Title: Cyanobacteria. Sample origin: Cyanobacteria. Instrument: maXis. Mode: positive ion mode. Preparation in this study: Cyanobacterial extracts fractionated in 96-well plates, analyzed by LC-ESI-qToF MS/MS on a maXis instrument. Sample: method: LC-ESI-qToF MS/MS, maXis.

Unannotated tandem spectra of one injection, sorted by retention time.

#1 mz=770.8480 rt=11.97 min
STRONG (> 30 %): 227.007; 431.020
MEDIUM (10–30 %): 499.022; 363.009; 159.001; 567.032; 501.025; 701.556; 228.011; 768.861; 635.025; 470.040
WEAK (≤ 10 %): 108.112; 229.031; 767.763; 500.080; 585.530; 337.040; 246.248; 266.023; 502.542; 768.663; 641.322; 428.261; 465.174; 636.583; 726.778; 728.701; 45.046; 248.242; 295.008; 538.046; 194.159; 318.952; 402.037; 411.107

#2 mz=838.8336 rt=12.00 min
STRONG (> 30 %): 227.007; 159.001; 567.026
MEDIUM (10–30 %): 703.030; 431.019; 499.023; 635.030; 771.037; 363.012; 771.673; 432.023; 568.034; 228.012
WEAK (≤ 10 %): 837.252; 213.199; 836.843; 278.136; 469.362; 547.000; 563.604; 266.022; 435.128; 551.637; 429.049; 704.051; 198.023; 247.021; 402.031; 185.028; 824.035; 470.026; 329.295; 351.122; 388.947; 705.003; 705.109

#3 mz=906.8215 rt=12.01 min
STRONG (> 30 %): 227.007; 904.788
MEDIUM (10–30 %): 363.017; 903.791; 159.005; 431.015; 565.386; 771.042; 635.033; 625.421; 295.018; 539.394; 499.021; 494.686; 581.425; 503.358; 538.391
WEAK (≤ 10 %): 703.035; 905.031; 364.019; 467.002; 903.872; 301.278; 606.049; 626.365; 171.180; 266.028; 537.404; 823.904; 447.441; 311.321; 676.499; 245.150; 402.045; 643.432; 530.016

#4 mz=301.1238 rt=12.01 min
STRONG (> 30 %): 299.303; 226.826; 171.063; 299.259; 184.928; 185.939; 237.286; 198.121; 299.143; 299.205

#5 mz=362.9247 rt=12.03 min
STRONG (> 30 %): 158.963; 226.952
MEDIUM (10–30 %): 361.193; 129.988; 361.117; 361.148
WEAK (≤ 10 %): 179.092; 277.137; 163.074; 198.109; 347.174; 159.965; 361.243; 81.109; 320.011; 295.023; 317.158; 360.327; 218.860; 322.983; 305.152

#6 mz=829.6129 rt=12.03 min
STRONG (> 30 %): 829.618; 573.411
MEDIUM (10–30 %): 574.407; 827.710; 825.533; 226.956; 556.857; 575.420; 552.420; 826.720; 825.711; 144.076; 597.894; 826.014; 353.798; 826.565; 813.852; 153.093; 297.242; 403.134; 277.147
WEAK (≤ 10 %): 170.081; 266.093; 378.879; 441.317; 643.716; 674.897; 280.190; 311.945; 691.602; 693.477; 135.000; 279.191; 337.142; 227.161; 595.099

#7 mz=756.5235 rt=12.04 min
STRONG (> 30 %): 756.530; 226.951
MEDIUM (10–30 %): 265.967; 362.915; 753.717; 689.426; 317.928; 588.297; 754.922; 754.408; 505.361
WEAK (≤ 10 %): 518.265; 637.274; 746.052; 219.125; 294.944; 692.471; 754.621; 302.280; 753.641; 396.401; 430.903; 431.927; 687.499; 754.543; 120.956; 498.912; 227.947; 744.737; 692.890; 701.914; 352.893

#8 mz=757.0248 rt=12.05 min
STRONG (> 30 %): 431.015; 227.006; 753.810; 461.016; 159.006; 542.025; 754.226; 754.803; 471.036; 490.333; 557.002; 266.031; 623.041; 703.043; 690.648; 582.995; 685.596; 700.144; 268.031; 437.335; 553.489
MEDIUM (10–30 %): 392.721; 495.388; 755.523; 753.519; 364.012; 514.658; 621.552; 691.475

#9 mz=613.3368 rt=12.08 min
STRONG (> 30 %): 611.513; 255.295; 108.106; 227.008; 481.378; 226.831; 339.050; 225.207; 77.063; 94.085; 281.115; 417.330; 165.053; 257.034; 610.521; 437.318; 611.572; 578.499; 609.124; 610.826; 411.996; 432.006; 572.694; 610.451; 340.025; 90.998; 363.026; 495.318; 531.483; 548.677; 107.994; 543.398; 610.589; 611.012; 325.150; 537.475

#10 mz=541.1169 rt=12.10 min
STRONG (> 30 %): 541.123
MEDIUM (10–30 %): 226.952; 538.598; 254.282; 268.303; 538.662
WEAK (≤ 10 %): 539.276; 539.589; 265.964; 508.547; 221.081; 243.124; 281.054; 279.239; 476.958; 341.193; 482.535; 505.112; 511.848; 538.341; 459.950; 493.571; 200.236; 458.962; 507.819; 129.986; 524.474; 538.277; 470.315; 473.181; 524.151; 240.261; 323.152; 392.434; 403.028; 522.189

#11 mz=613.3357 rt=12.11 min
STRONG (> 30 %): 613.341; 108.080
MEDIUM (10–30 %): 610.674; 611.425; 611.336; 317.177; 507.566
WEAK (≤ 10 %): 389.856; 284.270; 228.965; 474.251; 461.046; 609.407; 123.096; 441.306; 547.298; 611.656; 266.253; 270.983; 282.317; 226.951; 294.938; 430.907; 475.952; 610.384; 209.042; 332.286; 611.197; 481.266; 521.584; 548.122; 283.278; 344.916; 376.084; 421.163; 525.222

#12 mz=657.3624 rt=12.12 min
STRONG (> 30 %): 657.368
MEDIUM (10–30 %): 655.350; 654.421
WEAK (≤ 10 %): 317.897; 284.260; 655.721; 216.924; 138.096; 439.122; 137.104; 226.947; 591.504; 252.878; 655.522; 194.094; 361.205; 415.314; 277.907; 322.859; 466.542; 617.847; 345.012; 348.388; 348.845; 353.062; 432.181; 473.233; 265.964; 293.167; 420.886; 602.938; 620.368; 652.845; 653.409; 653.694

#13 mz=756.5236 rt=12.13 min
STRONG (> 30 %): 756.529
WEAK (≤ 10 %): 226.952; 753.483; 754.558; 498.926; 754.052; 115.108; 330.242; 214.156; 164.107; 243.179; 418.919; 749.143; 439.947; 745.525; 474.320; 590.815; 272.203; 430.911; 447.906; 754.709; 362.933; 469.930; 508.355; 670.856; 736.116

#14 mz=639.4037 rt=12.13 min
STRONG (> 30 %): 639.409
MEDIUM (10–30 %): 569.313
WEAK (≤ 10 %): 570.322; 636.361; 265.963; 226.953; 637.430; 637.647; 637.379; 158.964; 603.343; 122.091; 215.084; 147.110; 375.202; 253.253; 312.300; 282.320; 500.799; 116.109; 268.306; 453.268; 486.951; 498.917; 298.926; 536.557; 636.731; 637.601; 185.149; 377.096; 553.295; 473.219; 607.405; 633.432; 302.166; 413.264

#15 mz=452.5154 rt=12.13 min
STRONG (> 30 %): 452.520
WEAK (≤ 10 %): 419.257; 420.268; 133.070; 189.020; 329.190; 151.120; 407.297; 269.301; 449.202; 247.979; 129.988; 329.136; 217.922; 228.269; 287.919; 355.016; 394.214; 375.393; 449.289; 413.262

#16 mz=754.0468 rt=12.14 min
STRONG (> 30 %): 226.949; 754.050; 265.965; 621.552; 750.762; 663.284; 217.115; 737.980; 751.531; 243.182; 310.916; 741.191; 210.771; 447.346; 566.884; 173.149; 751.951; 129.991; 498.903; 267.967; 748.599; 698.140; 737.512; 751.520; 150.125; 158.967; 472.523; 684.442; 751.614; 702.907

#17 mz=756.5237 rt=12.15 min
STRONG (> 30 %): 754.742; 227.006; 754.234; 173.193; 301.067; 159.006; 363.022; 301.293
MEDIUM (10–30 %): 687.564; 752.926; 388.386; 269.020; 268.061; 185.178; 436.923; 754.328; 732.156; 118.020; 214.208; 617.915; 642.060; 724.769; 445.423; 453.004; 756.526; 360.342; 384.114; 432.015; 545.511; 685.631; 754.996

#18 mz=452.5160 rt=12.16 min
STRONG (> 30 %): 413.359; 185.025; 173.121; 277.171; 450.365; 227.012; 450.410; 385.340; 228.086; 229.125; 386.271; 317.203; 383.046; 393.307; 349.055; 394.301; 427.995; 159.002; 450.305

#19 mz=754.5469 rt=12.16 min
STRONG (> 30 %): 227.004; 363.021; 685.602; 741.444; 329.302; 421.370; 751.672; 745.737; 542.855; 159.003; 231.261
MEDIUM (10–30 %): 377.190; 636.037; 711.546; 666.678; 687.568; 750.692; 751.711; 326.951; 344.189; 470.047; 499.011; 749.934; 266.031; 735.991; 364.028

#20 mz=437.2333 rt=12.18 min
STRONG (> 30 %): 435.512; 371.358; 163.115; 422.071; 273.181; 237.106; 396.988; 238.097; 301.321; 214.011; 335.831; 333.319; 208.051; 263.228; 434.427; 184.976; 233.119; 435.651; 321.023; 368.320; 253.002

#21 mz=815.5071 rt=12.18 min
STRONG (> 30 %): 363.101; 227.060; 813.410; 175.020; 284.952; 337.307; 543.189; 540.298; 715.711; 266.097; 622.165; 745.780; 326.104; 440.096; 413.085; 679.246; 198.066; 228.059; 278.088; 812.150; 813.867; 369.376; 794.226; 499.167; 542.173; 813.916; 176.197; 385.432; 515.156; 586.341; 177.205; 742.235; 758.392; 811.889; 813.174; 363.374

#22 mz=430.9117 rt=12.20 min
STRONG (> 30 %): 227.008
MEDIUM (10–30 %): 159.003
WEAK (≤ 10 %): 295.008; 429.352; 228.010; 415.361; 363.018; 311.378; 429.277; 397.328

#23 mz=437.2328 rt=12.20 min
STRONG (> 30 %): 216.977; 371.055; 182.942; 149.062; 384.307; 320.941; 314.290; 370.124; 325.367; 149.999; 435.362; 158.999; 367.150; 434.312; 435.286; 231.031; 371.246; 434.392

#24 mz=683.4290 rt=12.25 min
STRONG (> 30 %): 683.436
MEDIUM (10–30 %): 226.953; 613.333
WEAK (≤ 10 %): 265.957; 525.322; 602.405; 139.043; 200.949; 681.533; 354.334; 605.844; 263.131; 680.484; 158.964; 322.308; 631.330; 215.090; 591.367; 650.420; 256.969; 599.248; 208.027; 442.360; 401.881; 581.890; 201.144; 236.148; 257.129; 357.131; 444.866; 564.333; 474.363; 569.294; 615.351; 624.791; 634.891

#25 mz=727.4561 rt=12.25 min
STRONG (> 30 %): 727.462
MEDIUM (10–30 %): 685.435; 686.439; 687.447
WEAK (≤ 10 %): 725.438; 226.950; 725.534; 474.285; 725.584; 215.175; 362.931; 420.901; 602.918; 352.882; 521.338; 594.546; 671.568; 657.371; 673.898; 204.136; 474.359; 481.110; 527.422; 641.364; 131.050; 283.079; 349.179; 724.761; 232.975; 649.334; 339.320; 401.944; 422.945; 595.789; 430.920; 664.469

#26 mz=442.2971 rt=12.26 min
STRONG (> 30 %): 442.298; 275.112
MEDIUM (10–30 %): 156.080; 311.183; 156.984; 359.214; 440.361; 170.962; 209.041; 243.120; 281.171; 306.890; 439.288; 427.184; 315.177; 226.948; 307.964; 309.237; 399.228; 440.274

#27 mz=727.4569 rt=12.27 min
STRONG (> 30 %): 727.462
MEDIUM (10–30 %): 685.437
WEAK (≤ 10 %): 686.439; 226.953; 725.446; 420.889; 430.912; 136.011; 362.923; 705.517; 227.952; 108.083; 471.935; 725.506; 352.819; 453.362; 306.204; 589.874; 158.966; 523.832; 725.555; 595.897; 699.951; 525.843; 658.390; 658.782; 724.493; 593.054; 697.478; 335.304; 422.889; 398.275; 375.205; 388.847; 593.970; 150.131

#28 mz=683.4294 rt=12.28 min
STRONG (> 30 %): 683.435
MEDIUM (10–30 %): 614.339; 226.957; 681.429; 613.341
WEAK (≤ 10 %): 480.923; 362.938; 443.303; 139.071; 185.076; 158.969; 230.120; 615.407; 174.102; 247.212; 430.920; 552.328; 430.668; 614.453; 105.073; 122.091; 209.039; 247.137; 257.100; 667.516; 129.984; 140.146; 498.914; 461.945; 355.077; 407.957; 608.375; 681.578; 618.574; 648.930; 221.145

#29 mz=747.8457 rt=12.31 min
STRONG (> 30 %): 747.845; 744.823; 226.947; 430.912; 744.432
MEDIUM (10–30 %): 214.161; 185.136; 745.837; 117.093; 243.166; 745.414; 137.096; 495.572; 115.109; 746.274; 173.147; 695.425; 221.973; 180.209; 330.728; 305.954; 337.140; 494.558; 542.494; 709.373; 709.970; 469.932; 610.899; 714.485; 272.188; 330.247; 404.961; 487.317; 498.907; 633.323; 175.129

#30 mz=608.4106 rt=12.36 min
STRONG (> 30 %): 454.495; 265.965; 605.422; 469.926; 129.991; 401.938; 606.633; 282.315; 606.426; 565.561; 226.953; 158.964; 498.902; 430.912; 588.359; 333.949; 538.498; 221.218; 339.132; 374.660; 351.182; 576.365; 204.067; 470.923; 538.578; 270.068; 283.249; 310.313; 604.412; 606.327

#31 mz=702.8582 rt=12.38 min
STRONG (> 30 %): 226.950; 430.915; 158.963
MEDIUM (10–30 %): 566.881; 362.923; 498.895; 432.922; 159.965; 401.930; 227.986; 431.921; 699.587
WEAK (≤ 10 %): 228.966; 370.220; 634.407; 321.939; 498.982; 567.887; 258.777; 328.226; 108.078; 362.983; 494.560; 683.048; 694.839; 557.186; 645.123; 91.054; 364.300; 366.934; 647.325; 565.112; 698.463; 632.278; 226.168; 265.976

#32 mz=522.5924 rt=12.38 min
STRONG (> 30 %): 522.596
MEDIUM (10–30 %): 270.318
WEAK (≤ 10 %): 520.587; 181.953; 485.292; 283.176; 217.108; 270.970; 185.891; 271.321; 353.401; 282.307; 341.666; 412.935; 282.282; 320.857; 515.590; 171.084; 483.421; 453.258; 507.559; 268.295; 184.886; 228.226; 306.896; 483.302; 501.831; 456.182; 330.856; 465.221; 519.307; 441.308; 485.795; 519.582

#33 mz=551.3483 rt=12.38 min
STRONG (> 30 %): 551.351; 508.544; 509.549
MEDIUM (10–30 %): 481.258; 158.960; 265.956
WEAK (≤ 10 %): 178.993; 549.581; 503.241; 548.860; 226.943; 108.078; 362.917; 549.636; 331.178; 514.808; 210.052; 465.534; 466.552; 505.337; 217.070; 477.244; 348.981; 537.930; 363.017; 413.230; 271.152; 285.293; 375.280; 478.902; 549.351; 209.041; 256.264; 333.900; 282.318; 339.348

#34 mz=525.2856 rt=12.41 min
STRONG (> 30 %): 525.288; 522.595
MEDIUM (10–30 %): 523.603; 523.277
WEAK (≤ 10 %): 456.305; 455.315; 185.891; 462.914; 455.258; 487.463; 323.036; 382.108; 522.336; 320.865; 254.292; 412.744; 312.327; 456.772; 457.206; 510.356; 216.914; 519.352; 108.086; 270.319; 47.024; 226.953; 339.693; 485.365; 523.425; 522.518

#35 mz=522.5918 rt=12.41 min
STRONG (> 30 %): 522.597
WEAK (≤ 10 %): 270.283; 226.951; 520.343; 520.577; 519.495; 410.685; 388.850; 175.116; 249.918; 457.308; 519.327; 321.864; 507.536; 228.236; 433.383; 503.308; 143.101; 184.891; 363.214; 455.310; 477.818; 253.062; 386.423; 504.306; 519.551; 318.864; 519.025; 442.299; 454.983; 485.288; 502.491; 437.216; 456.862; 513.071

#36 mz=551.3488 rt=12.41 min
STRONG (> 30 %): 551.353; 508.543
MEDIUM (10–30 %): 481.262; 509.548; 549.335; 483.265; 158.968
WEAK (≤ 10 %): 549.414; 254.286; 503.240; 325.947; 464.517; 425.193; 538.539; 298.357; 549.571; 198.950; 256.283; 270.321; 493.533; 532.868; 242.285; 548.258; 548.406; 130.101; 133.090; 209.038; 538.933; 471.388; 549.304; 170.096; 480.698; 482.484; 519.324; 296.329; 415.320

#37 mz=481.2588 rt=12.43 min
STRONG (> 30 %): 481.262
MEDIUM (10–30 %): 441.298; 442.299
WEAK (≤ 10 %): 474.309; 417.119; 158.964; 392.688; 417.005; 243.927; 452.482; 479.313; 478.306; 226.959; 291.145; 478.539; 342.918; 443.283; 478.898; 346.198; 256.260; 397.729; 445.860; 193.115; 338.136; 411.205; 478.227; 479.531

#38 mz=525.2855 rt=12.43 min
STRONG (> 30 %): 525.286; 522.596; 523.596
WEAK (≤ 10 %): 270.320; 492.546; 467.245; 386.873; 282.312; 124.128; 255.058; 519.506; 312.323; 158.968; 494.573; 226.949; 227.262; 265.958; 521.804; 395.193; 428.290; 522.818; 254.279; 288.140; 459.077; 252.872; 298.312; 481.248; 196.200; 455.285; 457.249; 505.516; 388.841; 430.236; 303.211; 523.251; 464.516

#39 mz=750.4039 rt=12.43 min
STRONG (> 30 %): 709.378; 711.380; 710.382
MEDIUM (10–30 %): 746.851; 747.846
WEAK (≤ 10 %): 712.385; 694.352; 226.952; 693.359; 695.356; 272.192; 173.073; 710.869; 605.920; 696.341; 713.392; 423.206; 158.968; 706.500; 731.864; 232.082; 430.918; 747.600; 383.062; 483.889; 573.274; 565.608; 109.106; 363.920; 421.190; 638.861; 474.374; 129.986; 494.325; 532.538; 542.736

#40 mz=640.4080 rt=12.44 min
STRONG (> 30 %): 640.409; 226.950
MEDIUM (10–30 %): 569.330; 638.341; 163.002; 155.032; 300.986; 227.956; 449.186; 455.247; 255.296; 503.031; 231.097; 401.932; 333.955; 430.901; 636.228; 158.967; 497.343; 557.245; 570.307; 304.970; 364.946; 591.288; 347.162; 136.109; 436.870; 505.933; 508.128; 637.685; 638.396; 549.532; 569.301; 298.846; 434.992; 437.237
